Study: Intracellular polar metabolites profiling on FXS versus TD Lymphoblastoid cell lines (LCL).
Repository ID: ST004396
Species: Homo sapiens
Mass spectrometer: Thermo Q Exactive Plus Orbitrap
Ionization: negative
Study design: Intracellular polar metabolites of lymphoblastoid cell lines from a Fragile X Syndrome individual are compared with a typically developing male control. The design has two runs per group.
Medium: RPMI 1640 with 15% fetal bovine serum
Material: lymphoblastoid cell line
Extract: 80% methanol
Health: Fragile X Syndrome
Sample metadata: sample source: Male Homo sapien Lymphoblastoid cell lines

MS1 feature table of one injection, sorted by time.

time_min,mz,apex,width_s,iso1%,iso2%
5.26,124.039,7.2e4,19,-,-
5.26,155.070,4.7e4,12,-,-
5.28,220.101,3.5e5,3,-,-
5.28,132.867,2.1e5,12,-,-
5.28,134.864,1.4e5,6,-,-
5.28,152.001,1.1e5,23,-,-
5.28,215.064,1.1e5,9,-,-
5.28,105.935,1.1e5,22,-,-
5.28,88.616,8.4e4,10,-,-
5.28,141.127,8.4e4,125,-,-
5.31,121.040,3.7e5,130,-,-
5.31,202.073,3.2e5,9,-,-
5.31,103.039,2.4e5,43,-,-
5.31,76.003,2.4e5,6,-,-
5.31,164.046,2.0e5,27,-,-
5.31,116.024,1.9e5,30,-,-
5.31,96.055,1.6e5,24,-,-
5.31,212.094,1.5e5,21,-,-
5.31,135.030,1.5e5,30,-,-
5.31,119.060,1.5e5,20,-,-
5.31,178.061,1.4e5,6,-,-
5.31,203.093,1.3e5,11,-,-
5.31,135.066,1.2e5,14,-,-
5.31,174.066,1.1e5,19,-,-
5.31,230.105,1.1e5,4,-,-
5.31,115.014,1.1e5,13,-,-
5.31,76.987,9.8e4,7,-,-
5.31,158.035,9.3e4,14,-,-
5.31,134.046,9.1e4,13,-,-
5.31,229.084,9.1e4,4,-,-
5.31,127.050,8.7e4,20,-,-
5.31,223.073,7.5e4,7,-,-
5.31,226.073,6.6e4,10,-,-
5.31,252.100,6.2e4,4,-,-
5.31,207.945,6.1e4,12,-,-
5.31,257.116,6.0e4,7,-,-
5.31,266.116,5.7e4,4,-,-
5.31,253.084,5.6e4,10,-,-
5.31,267.100,4.9e4,10,-,-
5.31,111.044,4.9e4,17,-,-
5.31,268.095,4.6e4,4,-,-
5.31,222.063,4.5e4,13,-,-
5.31,333.092,4.3e4,17,-,-
5.31,165.018,3.9e4,13,-,-
5.31,278.116,3.7e4,4,-,-
5.33,111.008,4.9e4,9,-,-
5.33,143.914,3.9e4,6,-,-
5.36,80.964,3.1e5,88,-,-
5.36,210.078,1.8e5,69,-,-
5.36,123.030,6.2e4,9,-,-
5.36,148.969,5.2e4,10,-,-
5.36,240.089,5.2e4,7,-,-
5.36,251.032,5.2e4,9,-,-
5.36,269.116,4.7e4,4,-,-
5.36,94.992,4.2e4,6,-,-
5.36,156.110,4.0e4,10,-,-
5.36,157.129,3.9e4,7,-,-
5.36,235.039,5.1e4,14,-,-
5.38,159.886,6.5e4,6,-,-
5.38,244.897,6.3e4,7,-,-
5.38,158.054,5.8e4,10,-,-
5.38,167.070,5.5e4,7,-,-
5.38,273.076,5.1e4,13,-,-
5.38,173.117,4.8e4,19,-,-
5.38,94.040,3.7e4,7,-,-
5.38,243.899,1.9e5,6,-,-
5.38,245.895,1.1e5,6,-,-
5.40,146.024,4.6e4,7,-,-
5.40,172.070,4.3e4,7,-,-
5.43,104.024,7.3e4,9,-,-
5.43,165.041,5.4e4,10,-,-
5.43,234.995,4.7e4,7,-,-
5.43,219.088,4.0e4,10,-,-
5.43,274.988,3.7e4,4,-,-
5.43,275.996,4.0e4,6,-,-
5.43,255.981,3.7e4,7,-,-
5.45,150.016,3.2e5,6,-,-
5.45,82.040,3.2e5,10,-,-
5.45,138.066,1.8e5,4,-,-
5.45,144.974,4.2e4,11,-,-
5.45,151.075,3.8e4,10,-,-
5.46,280.079,1.1e5,9,5,-
5.48,135.055,1.3e5,30,-,-
5.48,97.003,5.9e4,19,-,-
5.48,185.046,5.0e4,7,-,-
5.48,143.914,4.5e4,7,-,-
5.48,121.003,4.2e4,9,-,-
5.50,302.061,8.9e4,9,6,-
5.50,138.019,7.8e4,123,-,-
5.50,191.030,6.6e4,9,-,-
5.50,129.018,4.1e4,6,-,-
5.52,130.040,2.8e5,10,-,-
5.52,128.018,9.1e4,10,-,-
5.52,176.082,6.9e4,13,-,-
5.52,96.976,6.1e4,13,-,-
5.52,212.017,5.8e4,7,-,-
5.52,201.113,5.4e4,21,-,-
5.52,223.798,5.2e4,6,-,-
5.52,159.102,4.8e4,13,-,-
5.52,267.074,4.8e4,17,-,-
5.52,271.095,4.7e4,7,-,-
5.55,128.081,2.2e5,4,-,-
5.55,368.108,1.2e5,10,17,-
5.55,196.062,1.1e5,24,-,-
5.55,225.933,7.1e4,11,-,-
5.55,155.009,6.3e4,9,-,-
5.55,167.070,5.1e4,30,-,-
5.55,140.070,4.9e4,16,-,-
5.55,181.086,4.5e4,9,-,-
5.55,221.800,4.2e4,7,-,-
5.55,199.062,3.9e4,7,-,-
5.55,125.096,3.7e4,6,-,-
5.57,188.057,1.2e5,19,-,-
5.57,255.101,8.9e4,6,-,-
5.57,117.020,8.8e4,14,-,-
5.57,388.116,8.8e4,7,-,-
5.57,176.056,8.4e4,11,-,-
5.57,230.068,6.1e4,4,-,-
5.57,452.067,6.0e4,19,-,-
5.57,97.106,5.8e4,13,-,-
5.57,256.095,5.5e4,6,-,-
5.57,127.039,5.1e4,7,-,-
5.57,431.088,4.8e4,13,-,-
5.57,226.109,4.7e4,4,-,-
5.57,259.095,4.3e4,4,-,-
5.57,117.045,4.2e4,6,-,-
5.57,264.100,4.1e4,9,-,-
5.57,446.060,3.9e4,11,-,-
5.57,231.088,3.8e4,4,-,-
5.59,237.091,3.4e5,11,14,-
5.59,339.123,1.8e5,15,-,-
5.59,139.050,1.7e5,17,-,-
5.59,128.741,7.4e4,10,-,-
5.59,127.333,7.2e4,13,-,-
5.59,183.102,7.1e4,24,-,-
5.59,185.118,6.8e4,134,-,-
5.59,122.032,6.3e4,111,-,-
5.59,133.991,6.3e4,11,-,-
5.59,279.048,5.4e4,16,-,-
5.59,490.148,5.4e4,13,17,-
5.59,156.110,4.9e4,46,-,-
5.59,559.115,4.4e4,11,-,-
5.60,430.085,2.4e5,13,-,-
5.62,224.803,5.3e4,13,-,-
5.62,362.121,3.9e4,10,-,-
5.62,295.034,6.4e4,14,-,-
5.64,128.041,3.0e5,14,-,-
5.64,138.066,2.0e5,10,-,-
5.64,128.020,2.0e5,6,-,-
5.64,134.071,1.7e5,6,-,-
5.64,119.034,1.0e5,16,-,-
5.64,581.110,7.9e4,11,29,-
5.64,76.987,7.8e4,7,-,-
5.64,89.032,5.9e4,33,-,-
5.64,218.068,5.3e4,7,-,-
5.64,151.039,5.3e4,17,-,-
5.64,178.072,5.2e4,14,-,-
5.64,193.123,4.9e4,22,-,-
5.64,149.035,4.8e4,11,-,-
5.64,168.041,4.7e4,7,-,-
5.64,112.003,4.4e4,7,-,-
5.64,259.083,3.9e4,6,-,-
5.65,408.090,7.4e4,13,-,-
5.67,76.003,1.5e5,6,-,-
5.67,168.014,8.8e4,21,-,-
5.67,130.050,6.5e4,120,-,-
5.67,72.992,5.6e4,7,-,-
5.67,97.003,5.4e4,6,-,-
5.67,158.035,5.4e4,11,-,-
5.67,215.093,4.6e4,10,-,-
5.67,139.014,4.0e4,7,-,-
5.67,247.994,3.9e4,19,-,-
5.69,97.028,6.1e4,36,-,-
5.71,302.001,2.2e5,17,11,-
5.71,89.020,1.7e5,6,-,-
5.71,140.985,1.3e5,16,-,-
5.71,301.042,1.3e5,19,-,-
5.71,89.050,6.9e4,9,-,-
5.71,212.017,4.9e4,9,-,-
5.71,283.069,3.7e4,13,-,-
5.74,146.045,3.5e5,4,-,-
5.74,190.009,1.8e5,11,-,-
5.74,125.023,5.6e4,16,-,-
5.74,323.024,5.4e4,7,-,-
5.74,145.086,5.4e4,103,-,-
5.74,136.990,4.9e4,9,-,-
5.74,349.126,4.0e4,17,-,-
5.74,258.100,3.7e4,4,-,-
5.76,185.154,9.7e4,138,-,-
5.76,99.080,7.8e4,130,-,-
5.76,255.982,7.0e4,10,-,-
5.76,208.007,4.2e4,9,-,-
5.76,317.079,4.1e4,15,13,-
5.76,183.138,4.1e4,22,-,-
5.77,299.068,5.4e4,7,-,-
5.78,130.040,2.1e5,10,-,-
5.78,203.082,1.8e5,14,-,-
5.78,182.963,3.9e4,6,-,-
5.81,116.034,2.9e5,6,-,-
5.81,187.072,2.8e5,12,-,-
